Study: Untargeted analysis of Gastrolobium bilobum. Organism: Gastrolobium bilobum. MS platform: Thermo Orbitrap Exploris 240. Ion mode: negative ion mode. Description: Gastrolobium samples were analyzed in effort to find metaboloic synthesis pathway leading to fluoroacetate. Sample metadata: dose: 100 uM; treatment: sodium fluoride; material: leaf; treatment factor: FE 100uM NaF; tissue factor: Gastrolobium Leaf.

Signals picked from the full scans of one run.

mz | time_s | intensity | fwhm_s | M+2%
151.8742 | 100 | 5.2e5 | 1 | -
223.8397 | 100 | 4.0e5 | 1 | -
142.9729 | 100 | 3.6e5 | 1 | -
136.8917 | 100 | 4.0e5 | 1 | -
222.8504 | 100 | 3.0e5 | 2 | -
222.8425 | 100 | 2.5e5 | 1 | -
110.8990 | 100 | 5.8e5 | 1 | -
163.8974 | 101 | 4.3e5 | 2 | -
118.9308 | 101 | 5.5e5 | 1 | -
233.0931 | 101 | 2.4e5 | 1 | -
287.0440 | 101 | 4.3e5 | 1 | -
800.6499 | 102 | 6.9e4 | 1 | -
80.0016 | 102 | 5.2e4 | 7 | -
843.6301 | 102 | 7.9e4 | 1 | -
802.6487 | 102 | 5.8e4 | 1 | -
548.7665 | 102 | 4.2e5 | 2 | 46
759.6696 | 102 | 7.4e4 | 1 | -
266.9501 | 102 | 6.5e4 | 2 | -
801.6501 | 102 | 6.1e4 | 2 | -
468.8016 | 102 | 5.7e4 | 1 | -
717.6891 | 102 | 5.5e4 | 2 | -
632.7275 | 102 | 1.4e5 | 2 | -
227.0559 | 103 | 4.8e5 | 1 | -
634.7256 | 103 | 7.9e4 | 2 | -
479.1407 | 103 | 2.0e5 | 1 | -
454.7764 | 103 | 8.5e4 | 1 | -
223.7982 | 103 | 7.2e4 | 1 | -
221.8005 | 103 | 5.6e4 | 1 | -
288.8508 | 103 | 7.4e4 | 2 | -
532.7926 | 103 | 5.8e4 | 2 | -
155.8742 | 103 | 1.7e5 | 1 | -
286.8535 | 103 | 1.7e5 | 1 | -
288.0837 | 103 | 1.3e5 | 1 | -
242.0782 | 103 | 9.6e4 | 1 | -
448.8311 | 103 | 8.9e4 | 2 | -
372.8124 | 103 | 8.0e4 | 1 | -
370.8149 | 104 | 1.2e5 | 1 | -
462.1649 | 104 | 1.1e5 | 1 | -
364.8698 | 104 | 1.7e5 | 4 | -
157.8720 | 104 | 9.6e4 | 1 | -
442.8127 | 104 | 6.2e4 | 4 | -
61.9884 | 104 | 5.9e5 | 1 | -
196.9469 | 104 | 1.5e5 | 5 | -
354.8411 | 104 | 8.3e4 | 3 | -
89.0244 | 104 | 4.9e5 | 3 | -
358.8513 | 104 | 9.7e4 | 4 | -
93.0079 | 104 | 5.0e5 | 3 | -
160.8421 | 104 | 8.4e4 | 3 | -
287.9918 | 104 | 7.7e4 | 1 | -
272.0177 | 104 | 7.4e4 | 1 | -
145.9236 | 104 | 5.4e4 | 5 | -
203.0224 | 104 | 4.9e5 | 1 | -
100.9336 | 104 | 4.1e5 | 1 | -
156.0666 | 104 | 2.2e5 | 1 | -
68.9958 | 104 | 1.3e5 | 1 | -
327.1296 | 104 | 1.0e5 | 2 | -
356.8385 | 104 | 5.9e4 | 3 | -
182.9779 | 104 | 5.7e4 | 6 | -
249.0953 | 104 | 1.5e5 | 1 | -
165.0225 | 104 | 1.4e5 | 2 | -
547.1671 | 104 | 1.2e5 | 1 | -
239.0667 | 104 | 9.7e4 | 1 | -
553.1561 | 104 | 7.3e4 | 1 | -
158.0459 | 104 | 7.0e4 | 2 | -
143.0462 | 105 | 2.0e5 | 1 | -
300.0492 | 105 | 8.6e4 | 1 | -
338.0052 | 105 | 6.7e4 | 2 | -
338.8670 | 105 | 6.1e4 | 5 | -
147.0663 | 105 | 5.6e4 | 2 | -
133.0506 | 105 | 6.5e5 | 1 | -
89.0244 | 105 | 6.4e5 | 3 | -
243.0623 | 105 | 4.9e5 | 1 | -
100.9336 | 105 | 4.3e5 | 3 | -
144.9235 | 105 | 4.2e5 | 6 | -
226.9964 | 105 | 4.0e5 | 1 | -
279.0834 | 105 | 3.9e5 | 1 | -
218.0306 | 105 | 3.1e5 | 1 | -
385.1355 | 105 | 2.7e5 | 1 | -
347.0709 | 105 | 1.4e5 | 1 | -
319.1335 | 105 | 1.1e5 | 1 | -
276.0176 | 105 | 1.1e5 | 1 | -
87.0087 | 105 | 1.0e5 | 5 | -
317.0210 | 105 | 8.4e4 | 1 | -
365.1390 | 105 | 8.1e4 | 1 | -
100.0041 | 105 | 7.0e4 | 1 | -
339.1298 | 105 | 6.6e4 | 1 | -
187.0248 | 105 | 5.8e4 | 1 | -
181.0176 | 105 | 5.3e4 | 1 | -
197.0667 | 105 | 5.9e5 | 1 | -
421.1353 | 105 | 5.7e5 | 1 | -
187.0379 | 105 | 3.6e5 | 1 | -
411.1063 | 105 | 2.7e5 | 1 | 24
232.9316 | 105 | 2.2e5 | 1 | -
296.0737 | 105 | 1.6e5 | 1 | -
189.0349 | 105 | 1.6e5 | 1 | -
129.9364 | 105 | 8.0e4 | 4 | -
265.0542 | 105 | 7.4e4 | 1 | -
190.0356 | 105 | 5.9e4 | 1 | -
284.0753 | 105 | 5.5e4 | 1 | -
151.0612 | 105 | 3.2e5 | 1 | -
185.0222 | 105 | 1.2e5 | 2 | -
375.1295 | 105 | 1.0e5 | 1 | -
489.1228 | 105 | 8.4e4 | 1 | -
206.0492 | 105 | 6.5e4 | 1 | -
438.1254 | 105 | 6.4e4 | 1 | -
142.0510 | 105 | 6.1e4 | 1 | -
162.8391 | 105 | 8.9e4 | 3 | -
327.1084 | 105 | 6.8e4 | 1 | -
366.8676 | 105 | 5.6e4 | 3 | -
371.0986 | 106 | 6.1e4 | 1 | -
274.8901 | 106 | 6.6e4 | 6 | -
172.8679 | 106 | 5.8e4 | 3 | -
235.9261 | 106 | 2.7e5 | 13 | -
170.8709 | 106 | 9.2e4 | 4 | -
310.1144 | 106 | 2.7e5 | 1 | -
426.8388 | 106 | 9.6e4 | 4 | -
91.0123 | 106 | 5.2e4 | 2 | -
300.0855 | 106 | 1.0e5 | 1 | -
270.8796 | 106 | 8.1e4 | 4 | -
280.9084 | 106 | 2.6e5 | 5 | -
341.0879 | 106 | 9.9e4 | 1 | -
235.0725 | 106 | 9.3e4 | 1 | -
416.8834 | 106 | 8.3e4 | 4 | -
432.8573 | 106 | 8.2e4 | 3 | -
348.8959 | 106 | 1.8e5 | 4 | -
296.9816 | 107 | 1.0e5 | 5 | -
254.9057 | 107 | 6.8e4 | 4 | -
175.0248 | 107 | 5.5e4 | 2 | -
182.8967 | 107 | 5.4e4 | 5 | -
188.9331 | 107 | 5.2e4 | 6 | -
366.0459 | 107 | 1.4e5 | 1 | -
195.0511 | 107 | 1.2e5 | 5 | -
328.0898 | 107 | 8.3e4 | 1 | -
242.9998 | 107 | 6.1e4 | 9 | -
223.9086 | 107 | 6.0e4 | 7 | -
329.0881 | 107 | 5.3e4 | 1 | -
350.0718 | 107 | 1.7e5 | 1 | -
434.0335 | 107 | 1.3e5 | 1 | -
172.0616 | 107 | 7.3e4 | 1 | -
89.0244 | 107 | 6.5e5 | 1 | -
142.9817 | 107 | 3.1e5 | 5 | -
276.0177 | 107 | 1.8e5 | 1 | -
325.1075 | 107 | 1.7e5 | 1 | -
210.9833 | 107 | 9.1e4 | 8 | -
317.0208 | 107 | 8.1e4 | 1 | -
318.0613 | 107 | 7.8e4 | 1 | -
181.0177 | 107 | 6.5e4 | 1 | -
418.0593 | 107 | 6.2e4 | 1 | -
318.1459 | 107 | 5.7e4 | 1 | -
356.0988 | 108 | 3.3e5 | 1 | -
342.8774 | 108 | 1.8e5 | 4 | -
424.0864 | 108 | 7.1e4 | 1 | -
151.0612 | 108 | 3.6e5 | 1 | -
100.9336 | 108 | 3.0e5 | 4 | -
219.0147 | 108 | 3.0e5 | 12 | -
160.0615 | 108 | 2.8e5 | 1 | -
410.8648 | 108 | 1.4e5 | 4 | -
187.0975 | 108 | 1.1e5 | 2 | -
175.0612 | 108 | 5.3e4 | 5 | -
197.0667 | 108 | 4.1e5 | 1 | -
187.0379 | 108 | 3.5e5 | 1 | -
391.1248 | 108 | 1.9e5 | 1 | -
194.9058 | 108 | 1.6e5 | 5 | -
389.1123 | 108 | 1.3e5 | 1 | -
265.0541 | 108 | 8.2e4 | 1 | -
381.0957 | 108 | 7.8e4 | 1 | -
408.1148 | 108 | 5.4e4 | 1 | -
208.9346 | 108 | 2.3e5 | 4 | -
379.0838 | 108 | 5.5e4 | 1 | -
102.9489 | 108 | 5.2e4 | 11 | -
189.0349 | 108 | 1.2e5 | 1 | -
264.9345 | 108 | 2.8e5 | 5 | -
223.0725 | 108 | 6.0e4 | 1 | -
248.8871 | 108 | 5.2e4 | 3 | -
443.1196 | 108 | 2.8e5 | 1 | -
116.9285 | 108 | 1.9e5 | 11 | -
196.9943 | 108 | 6.2e4 | 7 | -
478.8518 | 108 | 5.2e4 | 3 | -
119.0350 | 109 | 4.9e5 | 1 | -
68.9957 | 109 | 2.4e5 | 4 | -
384.0724 | 109 | 2.1e5 | 1 | -
310.1144 | 109 | 1.4e5 | 1 | -
335.8911 | 109 | 5.7e4 | 6 | -
142.0510 | 109 | 5.2e4 | 1 | -
101.0244 | 109 | 1.5e5 | 2 | -
180.8996 | 109 | 1.4e5 | 11 | -
354.1407 | 109 | 1.2e5 | 1 | -
601.1385 | 109 | 5.2e4 | 1 | -
241.0466 | 109 | 6.1e5 | 2 | -
533.1514 | 109 | 2.8e5 | 1 | -
523.1223 | 109 | 1.8e5 | 1 | -
194.9886 | 109 | 8.5e4 | 10 | -
525.1198 | 109 | 6.2e4 | 1 | -
294.9822 | 109 | 5.7e4 | 3 | -
88.0040 | 109 | 5.7e4 | 10 | -
118.9925 | 109 | 3.5e5 | 2 | -
120.0316 | 109 | 2.0e5 | 4 | -
393.1152 | 109 | 1.2e5 | 1 | -
376.1249 | 109 | 1.1e5 | 1 | -
210.9692 | 109 | 8.7e4 | 5 | -
